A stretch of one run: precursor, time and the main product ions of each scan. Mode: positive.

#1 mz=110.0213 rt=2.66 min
#m/z,I(rel)
78.0005,4
86.0072,3
87.0058,100
90.9491,12
95.0143,11
96.0105,83
99.0122,4
99.9489,11
105.0155,11

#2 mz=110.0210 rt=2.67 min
#m/z,I(rel)
78.0007,5
86.0077,7
87.0056,100
90.9483,9
95.0126,7
96.0105,99
97.0120,6
99.9487,12
105.0158,15
106.0162,4

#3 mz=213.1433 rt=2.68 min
#m/z,I(rel)
79.0218,14
92.0509,12
108.0459,19
113.0179,39
129.0501,100
130.0515,10
145.0439,22
195.0947,9
203.9471,14
213.1437,30

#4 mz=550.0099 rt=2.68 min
#m/z,I(rel)
74.9350,43
90.9492,50
92.0514,66
92.9476,39
108.0454,75
108.9589,38
115.9607,85
133.9711,100
151.9837,81
247.9336,78

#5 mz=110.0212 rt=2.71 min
#m/z,I(rel)
86.0088,6
87.0054,87
88.0052,3
90.9486,12
95.0119,5
96.0108,100
97.0111,5
99.9485,11
105.0152,11
106.0162,4

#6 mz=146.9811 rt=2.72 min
#m/z,I(rel)
90.9374,7
90.9501,9
100.9496,13
100.9943,6
120.9591,7
123.9641,100
124.0161,12
131.9776,16
133.9627,15
136.9630,8

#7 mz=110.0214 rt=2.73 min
#m/z,I(rel)
78.0004,6
86.0088,4
87.0055,100
90.9496,9
95.0135,3
96.0107,93
97.0102,3
99.9503,8
105.0152,14
106.0156,5

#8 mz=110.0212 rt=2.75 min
#m/z,I(rel)
86.0088,12
87.0053,97
90.9480,11
95.0139,10
96.0103,100
97.0108,3
99.9492,14
105.0156,6

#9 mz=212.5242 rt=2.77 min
#m/z,I(rel)
79.0231,55
81.0445,59
92.0504,54
108.0443,46
109.0645,31
110.0626,39
113.0201,28
129.0499,100
156.0158,29
201.9486,43

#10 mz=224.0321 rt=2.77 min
#m/z,I(rel)
81.0463,41
92.0511,100
97.9720,33
108.0453,76
113.9654,72
128.9790,29
131.9759,46
141.0214,26
156.0131,36
213.9902,75

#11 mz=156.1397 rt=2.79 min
#m/z,I(rel)
82.0287,18
83.0511,16
90.9474,100
95.0094,29
100.9417,49
108.9582,53
113.9657,59
124.0519,38
131.9787,52
141.0520,23

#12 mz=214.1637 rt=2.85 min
#m/z,I(rel)
75.0244,19
77.0050,34
79.0215,100
84.9605,32
95.0163,29
117.0738,23
126.9252,24
131.9309,19
149.9419,24
167.9490,20

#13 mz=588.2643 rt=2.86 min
#m/z,I(rel)
91.0553,35
105.0716,35
117.0717,32
179.0861,14
191.0866,32
205.1019,17
218.1094,20
233.1341,51
278.1907,100
279.1958,27

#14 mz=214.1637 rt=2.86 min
#m/z,I(rel)
75.0268,36
79.0222,100
90.9038,37
92.8990,16
108.9130,28
117.0723,40
131.9311,18
149.9413,30
167.9536,31
173.1380,34

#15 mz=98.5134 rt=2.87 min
#m/z,I(rel)
74.9525,4
77.9995,4
84.0036,5
84.9472,4
85.0050,9
86.0085,5
87.0058,100
90.9480,46
96.0110,71
97.0104,5

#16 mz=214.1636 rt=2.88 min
#m/z,I(rel)
77.0077,22
79.0222,100
90.9042,70
95.0180,31
95.0846,30
108.9090,25
115.0587,20
149.9401,37
185.0791,20
200.9812,19

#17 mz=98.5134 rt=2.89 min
#m/z,I(rel)
77.9983,3
86.0095,3
87.0059,89
90.9489,51
94.0090,6
95.0139,5
96.0106,100
97.0104,8

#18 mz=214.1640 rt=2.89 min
#m/z,I(rel)
75.0271,21
79.0221,100
90.9035,46
92.9029,27
99.0621,14
113.9664,16
117.0719,17
131.9305,30
149.9399,29
198.0918,13

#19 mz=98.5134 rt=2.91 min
#m/z,I(rel)
85.0037,5
86.0070,10
87.0052,75
90.9484,44
95.0117,5
96.0106,100
97.0116,6

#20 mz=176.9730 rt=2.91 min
#m/z,I(rel)
84.9581,16
88.9690,25
91.0564,98
95.0107,100
104.0166,18
119.0511,31
132.9648,17
136.0767,18
151.0738,60
160.9992,17

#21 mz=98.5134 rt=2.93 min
#m/z,I(rel)
85.0037,6
87.0056,100
88.0077,4
90.9489,44
95.0135,3
96.0105,92

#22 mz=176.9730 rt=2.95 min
#m/z,I(rel)
91.0544,100
95.0104,32
105.0488,21
119.0509,45
131.9740,27
134.9746,24
148.0875,20
151.0709,39
152.0515,22
166.9479,50

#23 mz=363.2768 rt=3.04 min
#m/z,I(rel)
121.0134,44
137.0114,25
149.0237,16
153.0036,33
155.0209,61
156.0214,12
156.9994,43
171.0147,100
172.9925,14
173.0149,15

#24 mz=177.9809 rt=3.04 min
#m/z,I(rel)
86.0090,9
87.0012,9
91.0558,100
95.0094,77
119.0500,39
119.9916,10
142.0730,12
152.1216,10
162.0935,10
172.9751,13

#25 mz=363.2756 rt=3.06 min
#m/z,I(rel)
137.0075,21
139.0257,18
149.0226,18
153.0039,76
155.0197,69
156.0262,12
156.9997,17
171.0168,100
172.0147,37
363.2788,14

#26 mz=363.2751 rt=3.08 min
#m/z,I(rel)
121.0139,21
137.0096,28
138.0117,12
139.0247,11
153.0049,36
155.0201,35
156.9971,15
171.0143,100
322.1061,16
343.1910,7

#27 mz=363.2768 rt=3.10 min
#m/z,I(rel)
118.9986,15
121.0172,21
137.0105,75
149.0235,15
153.0030,24
155.0200,33
156.9995,22
171.0160,100
172.0177,13
172.9926,17

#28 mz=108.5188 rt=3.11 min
#m/z,I(rel)
86.0068,13
87.0055,89
90.9477,9
95.0131,13
96.0110,100
97.9526,5
99.9503,7
105.0160,15

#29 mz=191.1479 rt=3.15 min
#m/z,I(rel)
98.9645,16
105.0714,25
107.0873,19
120.0805,16
121.9685,100
123.9647,36
136.9735,17
166.9428,21
168.9438,17
169.0072,21

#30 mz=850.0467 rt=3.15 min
#m/z,I(rel)
245.9376,17
248.9235,8
299.9221,9
317.9313,8
319.9332,7
451.9496,7
675.9771,12
807.9995,100
809.0026,21
850.0498,12

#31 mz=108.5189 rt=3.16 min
#m/z,I(rel)
78.0017,4
86.0070,12
87.0057,100
90.9471,7
95.0134,12
96.0107,96
97.0103,5
99.9501,5
105.0160,12

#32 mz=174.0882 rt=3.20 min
#m/z,I(rel)
90.9043,100
92.8999,60
108.9151,83
110.9126,22
116.9714,22
118.9110,15
126.9266,48
146.9338,19
149.9412,25
151.9399,23

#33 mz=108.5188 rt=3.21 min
#m/z,I(rel)
77.0018,5
77.9996,8
86.0067,10
87.0059,100
88.9529,3
90.9501,7
95.0134,12
96.0106,88
99.9491,13
105.0165,12

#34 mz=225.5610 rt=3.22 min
#m/z,I(rel)
90.9486,41
108.9588,14
113.9649,52
131.9750,36
184.1135,100
185.1169,12
200.0379,11
212.1084,63
213.1123,13
214.0534,15

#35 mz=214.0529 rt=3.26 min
#m/z,I(rel)
79.0219,9
90.9483,42
100.9452,10
108.9580,10
113.9640,27
131.9760,30
184.1132,100
185.1159,18
196.1142,6
212.1086,48

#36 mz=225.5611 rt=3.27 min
#m/z,I(rel)
90.9489,44
108.9593,17
113.9646,47
131.9751,32
184.1130,100
185.1163,20
200.0369,12
212.1078,65
213.1125,11
214.0522,8

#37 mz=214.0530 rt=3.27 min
#m/z,I(rel)
90.9488,49
100.9430,7
108.9582,12
113.9659,22
131.9753,26
149.9416,6
156.0816,8
184.1125,100
185.1176,12
212.1081,54

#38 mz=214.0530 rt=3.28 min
#m/z,I(rel)
79.0218,11
90.9063,7
90.9486,41
108.9584,11
113.9640,26
131.9767,23
184.1137,100
185.1153,12
196.1146,7
212.1085,52

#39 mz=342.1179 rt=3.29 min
#m/z,I(rel)
184.1131,46
185.1185,6
212.1094,36
213.1116,7
268.0981,100
269.1017,17
286.1087,8
314.0488,3
326.0464,3
332.0588,9

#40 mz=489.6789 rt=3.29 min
#m/z,I(rel)
184.1132,22
212.1081,24
268.0979,100
269.1003,14
286.1086,14
316.0876,33
328.1032,13
333.1148,16
334.0977,76
342.1197,38

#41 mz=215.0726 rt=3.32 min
#m/z,I(rel)
79.0223,24
90.9035,22
90.9482,43
108.9574,19
113.9661,32
131.9756,27
149.9407,17
184.1149,100
185.1163,8
212.1076,67

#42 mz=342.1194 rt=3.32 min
#m/z,I(rel)
156.0828,5
184.1135,58
185.1204,10
212.1100,38
268.0977,100
269.1022,22
274.0537,6
286.0511,5
286.1084,5
332.0559,8

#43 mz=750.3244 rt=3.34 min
#m/z,I(rel)
268.0970,9
269.0994,4
270.1000,4
308.0899,3
336.1219,100
337.1266,17
437.1928,17

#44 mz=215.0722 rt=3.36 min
#m/z,I(rel)
79.0214,18
90.9042,13
90.9483,42
108.9157,13
108.9592,15
113.9658,18
131.9765,30
184.1137,100
185.1190,19
212.1087,43

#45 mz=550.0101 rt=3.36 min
#m/z,I(rel)
90.9502,58
108.9587,20
110.9561,19
115.9619,100
131.9736,25
133.9708,74
185.9474,31
245.9371,32
247.9333,62
268.0984,38

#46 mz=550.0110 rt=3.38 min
#m/z,I(rel)
90.9487,56
113.9637,25
115.9628,100
117.9593,34
133.9718,94
184.9515,26
246.9197,24
247.9320,69
321.9298,30
336.1242,22

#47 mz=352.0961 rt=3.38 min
#m/z,I(rel)
184.1134,64
185.1210,11
212.1085,34
268.0997,96
269.1026,13
314.0834,15
316.0875,55
334.0979,100
335.0998,15
342.1197,12

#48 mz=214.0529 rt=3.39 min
#m/z,I(rel)
79.0223,20
90.9035,25
90.9485,51
92.9041,9
108.9596,19
113.9640,17
131.9750,17
184.1138,100
185.1143,15
212.1091,40

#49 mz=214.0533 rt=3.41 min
#m/z,I(rel)
79.0231,22
90.9046,47
90.9486,33
113.9639,21
129.0493,14
131.9331,22
131.9747,40
149.9411,18
184.1143,100
212.1065,54

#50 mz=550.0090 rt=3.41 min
#m/z,I(rel)
74.9341,35
115.9630,100
133.9759,91
151.9810,21
245.9379,29
246.9241,38
247.9350,76
321.9304,26
453.9492,25
527.0019,43

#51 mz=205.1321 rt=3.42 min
#m/z,I(rel)
90.9500,24
91.0541,18
105.0137,20
108.9592,33
117.0577,23
118.9437,22
121.0162,23
175.0277,25
184.1104,100
185.0282,22

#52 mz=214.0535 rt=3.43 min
#m/z,I(rel)
79.0237,28
90.9055,40
90.9488,34
108.9144,43
113.9648,43
131.9298,47
131.9742,47
149.9448,34
184.1136,100
212.1061,42

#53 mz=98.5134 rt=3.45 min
#m/z,I(rel)
78.0019,7
85.0010,3
86.0074,5
87.0054,86
90.9491,42
92.9492,4
96.0106,100
97.0103,6

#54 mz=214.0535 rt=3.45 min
#m/z,I(rel)
90.9024,100
90.9493,15
108.9137,21
108.9595,25
113.9647,27
126.9245,18
128.9248,17
131.9742,17
184.1144,78
212.1090,27

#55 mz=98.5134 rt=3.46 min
#m/z,I(rel)
87.0053,73
88.9540,4
90.9488,45
95.0114,9
96.0108,100
97.0120,7

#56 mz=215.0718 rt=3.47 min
#m/z,I(rel)
79.0217,61
90.9054,90
90.9517,84
92.9004,66
108.9582,47
113.9621,53
149.9422,99
151.9381,61
184.1151,51
212.1103,100

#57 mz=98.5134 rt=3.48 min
#m/z,I(rel)
78.0002,7
82.9971,4
86.0079,7
87.0056,80
88.9521,4
90.9481,49
95.0163,3
96.0107,100
97.0107,13

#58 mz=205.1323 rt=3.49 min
#m/z,I(rel)
90.9066,47
90.9479,100
119.9769,34
131.9739,32
134.9616,30
140.0060,39
141.0726,30
147.0094,35
178.9907,36
184.1149,47

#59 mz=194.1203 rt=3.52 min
#m/z,I(rel)
100.9687,14
107.0482,63
107.9584,14
108.0667,18
124.1187,17
135.0453,100
136.0499,14
146.0747,13
173.0957,13
194.1224,41

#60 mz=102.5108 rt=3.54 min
#m/z,I(rel)
79.0208,81
88.0247,100
93.9542,59
95.9963,44
97.0294,68

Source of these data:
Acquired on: maXis
Run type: blank
Title: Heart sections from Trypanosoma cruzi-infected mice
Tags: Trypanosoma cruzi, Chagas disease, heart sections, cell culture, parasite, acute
